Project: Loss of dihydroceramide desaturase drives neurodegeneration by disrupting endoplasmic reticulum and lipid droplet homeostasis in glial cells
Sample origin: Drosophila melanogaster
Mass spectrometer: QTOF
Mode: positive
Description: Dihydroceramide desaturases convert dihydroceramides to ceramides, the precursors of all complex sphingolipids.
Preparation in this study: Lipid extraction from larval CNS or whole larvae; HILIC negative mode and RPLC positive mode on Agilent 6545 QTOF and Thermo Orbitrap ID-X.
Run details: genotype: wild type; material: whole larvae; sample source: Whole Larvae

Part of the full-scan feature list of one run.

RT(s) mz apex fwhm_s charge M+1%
154 403.226 3.7e3 6 - -
154 789.433 3.5e3 4 1 60
154 749.493 3.1e3 3 - -
154 584.186 2.8e3 5 1 24
154 465.380 2.8e3 5 1 44
154 408.224 2.2e3 6 1 32
154 111.055 2.0e3 16 - -
154 1118.258 1.5e3 9 - -
154 760.150 1.5e3 5 - -
155 95.060 5.3e3 6 1 10
155 320.308 4.8e3 4 1 20
155 93.044 4.5e3 13 - -
155 172.170 1.5e3 6 - -
155 778.463 7.9e3 4 1 48
155 488.312 7.6e3 6 1 32
155 387.193 6.3e3 5 1 22
155 134.045 3.9e3 4 - -
155 404.220 2.7e3 3 1 27
155 445.247 2.6e3 6 1 29
155 306.292 1.9e3 4 - -
155 427.185 1.7e3 7 - -
155 582.439 1.4e3 4 - -
156 270.243 5.7e3 5 1 19
156 431.231 3.1e3 5 - -
156 428.180 2.5e3 12 - -
156 338.194 2.1e3 5 - -
156 320.269 1.7e3 5 - -
156 432.238 4.3e3 6 - -
156 474.295 3.5e3 6 1 38
156 684.447 1.5e3 4 - -
157 595.288 7.4e3 4 1 37
157 502.317 5.2e3 6 1 40
157 298.196 1.3e3 2 - -
157 335.258 8.3e3 4 1 22
157 473.265 4.6e3 4 - -
157 459.249 4.2e3 7 - -
157 617.270 2.7e3 4 1 32
158 230.248 4.5e3 5 - -
158 577.277 4.0e3 4 1 34
158 530.275 1.9e3 9 1 47
158 376.210 1.5e3 4 - -
159 354.229 4.6e3 4 - -
159 453.168 5.1e3 13 1 32
159 91.054 1.6e3 17 - -
159 311.222 1.6e3 5 - -
160 469.403 2.3e3 5 1 33
161 355.240 2.4e3 8 1 30
161 514.360 2.3e3 5 - -
162 101.071 1.4e3 21 - -
162 85.910 1.9e3 36 - -
163 176.122 2.0e3 23 - -
163 239.225 8.0e3 25 1 21
164 330.228 3.3e3 4 1 25
164 352.212 1.5e3 5 - -
165 113.061 2.4e3 5 - -
165 225.209 3.7e3 27 - -
165 453.228 2.2e3 22 - -
165 440.861 1.7e3 26 - -
166 147.076 6.2e3 34 - -
166 136.075 3.0e3 34 - -
166 978.320 1.4e3 8 - -
167 577.277 3.7e3 5 1 29
167 437.194 2.8e3 14 - -
167 165.055 2.6e3 27 - -
167 1016.688 1.4e3 8 - -
168 272.259 9.6e3 5 1 22
168 456.379 2.6e3 4 1 33
168 137.047 1.6e3 26 - -
168 254.248 8.0e3 4 1 18
168 355.256 4.9e3 4 1 28
169 182.081 4.5e3 33 - -
169 377.241 2.9e3 5 1 38
170 412.868 2.1e3 36 - -
172 527.262 1.9e3 5 - -
173 396.311 3.3e3 5 1 31
173 470.304 2.1e3 6 - -
174 571.288 4.1e3 5 1 36
174 454.293 2.5e3 5 1 27
174 593.270 1.8e3 4 1 34
175 311.258 5.7e3 5 1 25
175 553.277 3.7e3 5 - -
175 380.281 2.6e3 9 1 23
175 266.244 1.9e3 31 - -
175 227.249 1.8e3 5 - -
176 456.379 3.4e3 5 1 29
176 496.267 1.7e3 5 - -
176 355.256 6.0e3 4 - -
176 377.242 3.6e3 5 - -
176 393.215 2.9e3 5 - -
176 399.298 1.3e3 5 - -
177 442.363 1.6e3 5 - -
177 241.222 3.3e3 25 - -
177 341.242 2.5e3 4 - -
177 616.824 1.6e3 25 - -
178 363.228 1.4e3 6 - -
179 385.317 6.2e3 5 1 25
180 384.311 2.2e3 11 - -
180 117.074 1.4e3 30 - -
181 380.183 9.8e3 5 1 24
181 386.192 1.5e3 5 - -
